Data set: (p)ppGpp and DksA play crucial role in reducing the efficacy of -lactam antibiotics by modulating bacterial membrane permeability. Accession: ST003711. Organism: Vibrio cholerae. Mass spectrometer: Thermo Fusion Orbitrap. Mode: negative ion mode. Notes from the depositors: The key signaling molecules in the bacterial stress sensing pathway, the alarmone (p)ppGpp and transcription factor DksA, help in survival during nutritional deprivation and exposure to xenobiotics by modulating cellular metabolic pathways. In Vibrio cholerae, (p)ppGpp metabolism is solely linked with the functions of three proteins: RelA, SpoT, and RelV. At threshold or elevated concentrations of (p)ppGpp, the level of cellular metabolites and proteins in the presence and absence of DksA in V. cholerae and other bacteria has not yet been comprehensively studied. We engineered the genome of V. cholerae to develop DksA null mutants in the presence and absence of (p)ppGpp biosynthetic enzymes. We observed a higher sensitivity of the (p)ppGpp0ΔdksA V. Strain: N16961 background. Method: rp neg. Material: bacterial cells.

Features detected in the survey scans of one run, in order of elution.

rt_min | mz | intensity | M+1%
1.00 | 229.9360 | 8.2e3 | -
1.00 | 174.9828 | 7.6e3 | -
1.00 | 284.9543 | 6.6e3 | -
1.00 | 290.9714 | 6.4e3 | -
1.00 | 620.0540 | 5.3e3 | -
1.03 | 391.0162 | 2.3e4 | -
1.03 | 90.9926 | 1.3e4 | -
1.03 | 253.8269 | 1.2e4 | -
1.03 | 345.0108 | 8.8e3 | -
1.03 | 421.9457 | 8.8e3 | -
1.03 | 192.0336 | 7.1e3 | -
1.03 | 144.0301 | 6.3e3 | -
1.03 | 380.0156 | 4.4e3 | -
1.03 | 191.9308 | 4.1e3 | -
1.06 | 482.1870 | 1.8e4 | -
1.06 | 68.9955 | 1.7e4 | -
1.06 | 348.8593 | 1.6e4 | -
1.06 | 239.9875 | 1.2e4 | -
1.06 | 297.0706 | 9.7e3 | -
1.06 | 145.9416 | 7.3e3 | -
1.06 | 303.0058 | 6.9e3 | -
1.06 | 827.2686 | 5.9e3 | -
1.06 | 248.8873 | 4.4e3 | -
1.06 | 438.5842 | 4.3e3 | -
1.06 | 168.8362 | 3.8e3 | -
1.08 | 241.8922 | 2.3e4 | -
1.08 | 245.1144 | 1.5e4 | -
1.08 | 262.0021 | 1.3e4 | -
1.08 | 490.8175 | 1.0e4 | -
1.08 | 536.8229 | 9.6e3 | -
1.08 | 261.8133 | 9.0e3 | -
1.08 | 159.8786 | 8.5e3 | -
1.08 | 102.9333 | 7.8e3 | -
1.08 | 368.9996 | 7.4e3 | -
1.08 | 181.9471 | 7.4e3 | -
1.08 | 232.9446 | 5.7e3 | -
1.08 | 118.9325 | 4.5e3 | -
1.11 | 306.0499 | 3.2e4 | -
1.11 | 180.8996 | 3.0e4 | -
1.11 | 260.9943 | 2.4e4 | -
1.11 | 278.0551 | 2.1e4 | -
1.11 | 482.1023 | 1.9e4 | -
1.11 | 112.9991 | 1.6e4 | -
1.11 | 136.8630 | 1.2e4 | -
1.11 | 309.8565 | 1.2e4 | -
1.11 | 189.9315 | 1.1e4 | -
1.11 | 280.0522 | 9.6e3 | -
1.11 | 237.8977 | 8.5e3 | -
1.11 | 148.9389 | 8.2e3 | -
1.11 | 320.8645 | 7.8e3 | -
1.11 | 554.8336 | 5.3e3 | -
1.11 | 238.9320 | 5.0e3 | -
1.11 | 338.8592 | 3.9e3 | -
1.11 | 189.8613 | 3.1e3 | -
1.14 | 165.0226 | 3.7e4 | -
1.14 | 197.9024 | 3.4e4 | -
1.14 | 251.0774 | 3.4e4 | -
1.14 | 146.0821 | 3.0e4 | -
1.14 | 221.9469 | 1.8e4 | -
1.14 | 291.0836 | 8.8e3 | -
1.14 | 387.0008 | 8.4e3 | -
1.14 | 300.0855 | 7.7e3 | -
1.14 | 245.0781 | 5.7e3 | -
1.14 | 342.8249 | 5.0e3 | -
1.14 | 257.8567 | 4.8e3 | -
1.14 | 117.9357 | 4.2e3 | -
1.14 | 617.2240 | 3.2e3 | -
1.17 | 264.0727 | 2.8e4 | -
1.17 | 444.9730 | 2.1e4 | -
1.17 | 404.0147 | 1.9e4 | -
1.17 | 371.0920 | 1.7e4 | -
1.17 | 187.0724 | 1.6e4 | -
1.17 | 396.0815 | 1.3e4 | -
1.17 | 369.0219 | 1.2e4 | -
1.17 | 444.0329 | 1.2e4 | -
1.17 | 391.9005 | 1.1e4 | -
1.17 | 409.0516 | 8.7e3 | -
1.17 | 189.8706 | 7.8e3 | -
1.17 | 146.9611 | 7.3e3 | -
1.17 | 693.1197 | 6.8e3 | -
1.17 | 406.0116 | 6.1e3 | -
1.17 | 309.8797 | 5.9e3 | -
1.17 | 119.9074 | 5.7e3 | -
1.17 | 476.0139 | 5.5e3 | -
1.17 | 299.1363 | 5.4e3 | -
1.17 | 291.8747 | 5.2e3 | -
1.17 | 439.0966 | 4.8e3 | -
1.17 | 213.8733 | 4.7e3 | -
1.17 | 378.0710 | 4.6e3 | -
1.17 | 73.0293 | 4.5e3 | -
1.17 | 294.0832 | 4.2e3 | -
1.20 | 133.0154 | 2.8e4 | -
1.20 | 186.0188 | 2.8e4 | -
1.20 | 286.0172 | 2.7e4 | -
1.20 | 347.0530 | 2.6e4 | -
1.20 | 229.8743 | 2.5e4 | -
1.20 | 196.0476 | 1.9e4 | -
1.20 | 151.0390 | 1.7e4 | -
1.20 | 91.0143 | 1.6e4 | -
1.20 | 208.0008 | 1.4e4 | -
1.20 | 340.9703 | 1.4e4 | -
1.20 | 219.0511 | 1.3e4 | -
1.20 | 431.0336 | 1.2e4 | -
1.20 | 187.8735 | 1.2e4 | -
1.20 | 212.9453 | 1.1e4 | -
1.20 | 275.9884 | 9.2e3 | -
1.20 | 149.0454 | 8.6e3 | -
1.20 | 235.0199 | 8.4e3 | -
1.20 | 189.0517 | 8.1e3 | -
1.20 | 512.9602 | 7.7e3 | -
1.20 | 132.9233 | 7.7e3 | -
1.20 | 490.9785 | 6.4e3 | -
1.20 | 346.0108 | 5.7e3 | -
1.20 | 363.0480 | 5.3e3 | -
1.20 | 430.0384 | 4.2e3 | -
1.20 | 283.9133 | 4.2e3 | -
1.20 | 274.8590 | 3.6e3 | -
1.23 | 221.0667 | 2.4e4 | -
1.23 | 258.9508 | 2.3e4 | -
1.23 | 161.0454 | 2.3e4 | -
1.23 | 257.0435 | 1.8e4 | -
1.23 | 112.0168 | 1.8e4 | -
1.23 | 179.0074 | 1.2e4 | -
1.23 | 297.9537 | 1.2e4 | -
1.23 | 482.0310 | 1.1e4 | -
1.23 | 90.9957 | 9.2e3 | -
1.23 | 260.9463 | 9.1e3 | -
1.23 | 256.9506 | 8.5e3 | -
1.23 | 146.9965 | 7.4e3 | -
1.23 | 251.9481 | 5.9e3 | -
1.23 | 259.0405 | 5.2e3 | -
1.23 | 394.8910 | 4.5e3 | -
1.26 | 174.0019 | 3.6e4 | -
1.26 | 223.9181 | 1.7e4 | -
1.26 | 218.9824 | 1.6e4 | -
1.26 | 204.9935 | 1.4e4 | -
1.26 | 283.9295 | 1.3e4 | -
1.26 | 130.0508 | 1.1e4 | -
1.26 | 229.9525 | 9.6e3 | -
1.26 | 176.9982 | 9.0e3 | -
1.26 | 171.9468 | 7.3e3 | -
1.26 | 369.9220 | 5.9e3 | -
1.26 | 338.0761 | 5.7e3 | -
1.26 | 170.9449 | 3.2e3 | -
1.29 | 146.9829 | 2.5e4 | -
1.29 | 249.0552 | 1.9e4 | -
1.29 | 188.9492 | 1.6e4 | -
1.29 | 248.0971 | 1.4e4 | -
1.29 | 445.9814 | 1.1e4 | -
1.29 | 189.9570 | 9.5e3 | -
1.29 | 148.9800 | 9.5e3 | -
1.29 | 301.9347 | 8.6e3 | -
1.29 | 101.9408 | 7.9e3 | -
1.29 | 175.9594 | 4.3e3 | -
1.32 | 118.9267 | 1.5e4 | -
1.32 | 99.9256 | 1.1e4 | -
1.32 | 242.0284 | 8.1e3 | -
1.32 | 114.0195 | 7.8e3 | -
1.32 | 358.9881 | 7.5e3 | -
1.32 | 185.0567 | 5.5e3 | -
1.32 | 359.9961 | 5.3e3 | -
1.32 | 127.0399 | 5.1e3 | -
1.32 | 216.0707 | 5.1e3 | -
1.32 | 191.9314 | 4.7e3 | -
1.32 | 217.8501 | 3.7e3 | -
1.32 | 439.8883 | 3.6e3 | -
1.35 | 137.0355 | 3.7e4 | -
1.35 | 148.0436 | 3.1e4 | -
1.35 | 234.0621 | 2.5e4 | -
1.35 | 216.0313 | 2.2e4 | -
1.35 | 292.9663 | 2.0e4 | -
1.35 | 148.9187 | 1.6e4 | -
1.35 | 293.9743 | 1.0e4 | -
1.35 | 91.0116 | 9.6e3 | -
1.35 | 295.9737 | 6.8e3 | -
1.35 | 284.0542 | 6.5e3 | -
1.35 | 163.0399 | 5.1e3 | -
1.35 | 272.9580 | 4.5e3 | -
1.35 | 124.0402 | 4.0e3 | -
1.35 | 160.8925 | 3.6e3 | -
1.38 | 166.0509 | 1.6e4 | -
1.38 | 325.0891 | 1.3e4 | -
1.38 | 308.0989 | 1.1e4 | -
1.38 | 396.0462 | 7.2e3 | -
1.38 | 85.0293 | 7.1e3 | -
1.38 | 218.0670 | 6.2e3 | -
1.38 | 207.9761 | 5.7e3 | -
1.38 | 391.0545 | 4.8e3 | -
1.38 | 595.6637 | 4.0e3 | -
1.38 | 188.8613 | 4.0e3 | -
1.38 | 420.0096 | 3.0e3 | -
1.41 | 179.9833 | 3.8e4 | -
1.41 | 267.9552 | 3.3e4 | -
1.41 | 251.9827 | 3.1e4 | -
1.41 | 257.9998 | 2.7e4 | -
1.41 | 294.8923 | 2.5e4 | -
1.41 | 269.9556 | 2.5e4 | -
1.41 | 256.0045 | 2.4e4 | -
1.41 | 308.9584 | 2.3e4 | -
1.41 | 302.9241 | 2.0e4 | -
1.41 | 283.9995 | 2.0e4 | -
1.41 | 333.9819 | 1.9e4 | -
1.41 | 221.9501 | 1.8e4 | -
1.41 | 232.0076 | 1.7e4 | -
1.41 | 352.9064 | 1.7e4 | -
1.41 | 380.9403 | 1.5e4 | -
1.41 | 240.9241 | 1.5e4 | -
1.41 | 247.8975 | 1.4e4 | -
1.41 | 362.9353 | 1.3e4 | -
1.41 | 250.9530 | 1.3e4 | -
1.41 | 286.8605 | 1.3e4 | -
1.41 | 335.9427 | 1.3e4 | -
1.41 | 181.9804 | 1.2e4 | -
1.41 | 271.9510 | 1.2e4 | -
1.41 | 274.9166 | 1.1e4 | -
1.41 | 236.0052 | 1.1e4 | -
1.41 | 319.9703 | 1.0e4 | -
1.41 | 329.9430 | 1.0e4 | -
1.41 | 241.9837 | 9.3e3 | -
1.41 | 274.9292 | 9.0e3 | -
1.41 | 264.9003 | 8.8e3 | -
1.41 | 325.9872 | 8.7e3 | -
1.41 | 257.9263 | 8.5e3 | -
1.41 | 123.0212 | 7.1e3 | -
1.41 | 352.9455 | 7.0e3 | -
1.41 | 337.9431 | 6.9e3 | -
1.41 | 429.8804 | 5.8e3 | -
1.41 | 153.8998 | 5.0e3 | -
1.41 | 271.8950 | 5.0e3 | -
1.41 | 246.8645 | 4.6e3 | -
1.41 | 272.0890 | 4.3e3 | -
1.44 | 134.0470 | 3.2e4 | -
1.44 | 245.9470 | 3.1e4 | -
1.44 | 215.0174 | 3.0e4 | -
1.44 | 236.9994 | 1.6e4 | -
1.44 | 384.0329 | 1.5e4 | -
1.44 | 246.9550 | 1.2e4 | -
1.44 | 303.9359 | 1.1e4 | -
1.44 | 204.9885 | 9.4e3 | -
1.44 | 118.0508 | 9.3e3 | -
1.44 | 232.8588 | 9.1e3 | -
1.44 | 346.8719 | 9.1e3 | -
1.44 | 700.0778 | 8.4e3 | -
1.44 | 448.9277 | 6.9e3 | -
1.44 | 126.8808 | 6.3e3 | -
1.44 | 216.9935 | 5.7e3 | -
1.44 | 230.9824 | 5.6e3 | -
1.44 | 295.9054 | 4.4e3 | -
1.44 | 305.9313 | 3.8e3 | -
1.44 | 324.8811 | 3.8e3 | -
1.47 | 114.9339 | 2.3e4 | -
1.47 | 197.8898 | 1.5e4 | -
1.47 | 313.9343 | 7.4e3 | -
1.47 | 155.0349 | 6.4e3 | -
1.47 | 234.8559 | 6.3e3 | -
1.47 | 248.9552 | 6.1e3 | -
1.47 | 201.9570 | 4.8e3 | -
1.47 | 209.9268 | 4.3e3 | -
1.47 | 330.0387 | 3.7e3 | -
1.50 | 163.9413 | 2.0e4 | -
1.50 | 156.0301 | 1.6e4 | -
1.50 | 134.8660 | 1.6e4 | -
1.50 | 169.8337 | 6.3e3 | -
1.50 | 143.8650 | 5.6e3 | -
1.50 | 261.8134 | 5.2e3 | -
1.50 | 212.8847 | 3.7e3 | -
1.53 | 260.9165 | 1.2e4 | -
1.53 | 208.9346 | 9.3e3 | -
1.53 | 262.9119 | 5.5e3 | -
1.53 | 117.9357 | 5.4e3 | -
1.53 | 211.9145 | 5.2e3 | -
1.53 | 388.8913 | 4.9e3 | -
1.53 | 265.9508 | 4.8e3 | -
1.53 | 173.1182 | 4.5e3 | -
1.53 | 311.8521 | 4.4e3 | -
1.53 | 159.8937 | 4.2e3 | -
1.53 | 174.8871 | 3.4e3 | -
1.56 | 134.8647 | 2.7e4 | -
1.56 | 245.8948 | 2.7e4 | -
1.56 | 194.9243 | 2.3e4 | -
1.56 | 243.0624 | 1.8e4 | -
1.56 | 216.8804 | 1.5e4 | -
1.56 | 232.9319 | 1.4e4 | -
1.56 | 261.8512 | 9.9e3 | -
1.56 | 269.8452 | 7.4e3 | -
1.56 | 199.8868 | 5.4e3 | -
1.56 | 421.8837 | 4.8e3 | -
1.56 | 403.8787 | 4.3e3 | -
1.56 | 149.0243 | 4.3e3 | -
1.56 | 172.8301 | 3.6e3 | -
1.59 | 259.0073 | 1.9e4 | -
1.59 | 226.9093 | 1.8e4 | -
1.59 | 357.9243 | 1.5e4 | -
1.59 | 280.9893 | 1.4e4 | -
1.59 | 198.9364 | 1.1e4 | -
1.59 | 149.0454 | 1.1e4 | -
1.59 | 362.8755 | 1.0e4 | -
1.59 | 142.9984 | 1.0e4 | -
1.59 | 323.9004 | 9.5e3 | -
1.59 | 275.9975 | 8.1e3 | -
1.59 | 91.2349 | 7.8e3 | -
1.59 | 119.9074 | 7.7e3 | -
1.59 | 170.8331 | 7.5e3 | -
1.59 | 302.8989 | 6.4e3 | -
1.59 | 348.9766 | 4.5e3 | -
1.59 | 287.9416 | 4.4e3 | -
1.59 | 213.8732 | 4.3e3 | -
1.59 | 297.9795 | 4.1e3 | -
1.59 | 391.8880 | 3.7e3 | -
1.62 | 221.0667 | 2.8e4 | -
1.62 | 245.1144 | 1.9e4 | -
1.62 | 420.8415 | 1.5e4 | -
1.62 | 241.8991 | 1.4e4 | -
1.62 | 136.8630 | 1.2e4 | -
1.62 | 213.0017 | 1.1e4 | -
1.62 | 284.0625 | 8.8e3 | -
1.62 | 279.9081 | 8.7e3 | -
1.62 | 90.7729 | 7.7e3 | -
1.62 | 375.8436 | 7.0e3 | -
1.62 | 248.9785 | 6.6e3 | -
1.62 | 342.8251 | 6.3e3 | -
1.62 | 159.8868 | 5.8e3 | -
1.62 | 186.8976 | 5.4e3 | -
1.62 | 177.8447 | 4.9e3 | -
1.62 | 330.8993 | 4.8e3 | -
1.62 | 396.8914 | 4.5e3 | -
1.62 | 244.9855 | 4.1e3 | -
1.62 | 162.9334 | 2.9e3 | -
1.62 | 367.9067 | 2.9e3 | -
1.62 | 443.8311 | 2.8e3 | -
1.62 | 287.9056 | 2.7e3 | -
1.65 | 169.0118 | 2.3e4 | -
1.65 | 257.0435 | 1.3e4 | -
1.65 | 209.9190 | 1.2e4 | -
1.65 | 424.8183 | 9.4e3 | -
1.65 | 143.0348 | 9.1e3 | -
1.65 | 173.0089 | 8.2e3 | -
1.65 | 182.9193 | 7.5e3 | -
1.65 | 186.0020 | 7.2e3 | -
1.65 | 289.8857 | 6.0e3 | -
1.65 | 199.9414 | 5.6e3 | -
1.65 | 319.9838 | 5.3e3 | -
1.65 | 261.8661 | 4.9e3 | -
1.65 | 324.8810 | 4.3e3 | -
1.65 | 291.9524 | 4.2e3 | -
1.65 | 156.8947 | 3.1e3 | -
1.67 | 378.9187 | 4.7e3 | -
1.67 | 263.8632 | 4.4e3 | -
1.67 | 157.8629 | 4.3e3 | -
1.67 | 304.8695 | 3.8e3 | -
1.67 | 321.8773 | 3.5e3 | -
1.67 | 257.9548 | 2.8e3 | -
1.70 | 263.9577 | 1.0e4 | -
1.70 | 244.1304 | 7.1e3 | -
1.70 | 223.9021 | 4.8e3 | -
1.70 | 179.9811 | 4.3e3 | -
1.70 | 443.8655 | 4.1e3 | -
1.70 | 687.1073 | 3.4e3 | -
1.73 | 335.8911 | 2.4e4 | -
1.73 | 260.9775 | 2.1e4 | -
1.73 | 234.9561 | 1.9e4 | -
1.73 | 236.9565 | 1.5e4 | -
1.73 | 415.9287 | 1.1e4 | -
1.73 | 277.9676 | 1.1e4 | -
1.73 | 264.9892 | 9.3e3 | -
1.73 | 178.0734 | 8.8e3 | -
1.73 | 173.0050 | 8.8e3 | -
1.73 | 304.9439 | 8.3e3 | -
1.73 | 337.9123 | 7.5e3 | -
1.73 | 201.9061 | 7.0e3 | -
1.73 | 135.0458 | 6.6e3 | -
1.73 | 350.9493 | 6.4e3 | -
1.73 | 370.9310 | 6.3e3 | -
1.73 | 304.9867 | 6.2e3 | -
1.73 | 269.9064 | 5.8e3 | -
1.73 | 232.0827 | 5.7e3 | -
1.73 | 372.0702 | 4.9e3 | -
1.73 | 342.0768 | 4.4e3 | -
1.73 | 318.9878 | 4.4e3 | -
1.73 | 235.0040 | 4.2e3 | -
1.73 | 135.0147 | 4.2e3 | -
1.73 | 297.8274 | 3.8e3 | -
1.73 | 182.9547 | 2.9e3 | -
1.76 | 92.0252 | 3.4e4 | -
1.76 | 229.8743 | 3.2e4 | -
1.76 | 325.9593 | 3.0e4 | -
1.76 | 275.8799 | 2.8e4 | -
1.76 | 192.9898 | 2.6e4 | -
1.76 | 287.9965 | 2.6e4 | -
1.76 | 196.0227 | 2.5e4 | -
1.76 | 171.0079 | 2.0e4 | -
1.76 | 224.9214 | 2.0e4 | -
1.76 | 173.0091 | 1.7e4 | -
1.76 | 150.9827 | 1.4e4 | -
1.76 | 292.9882 | 1.3e4 | -
1.76 | 302.9437 | 1.3e4 | -
1.76 | 332.9768 | 1.3e4 | -
1.76 | 236.9266 | 1.3e4 | -
1.76 | 325.8623 | 1.2e4 | -
1.76 | 393.9467 | 1.2e4 | -
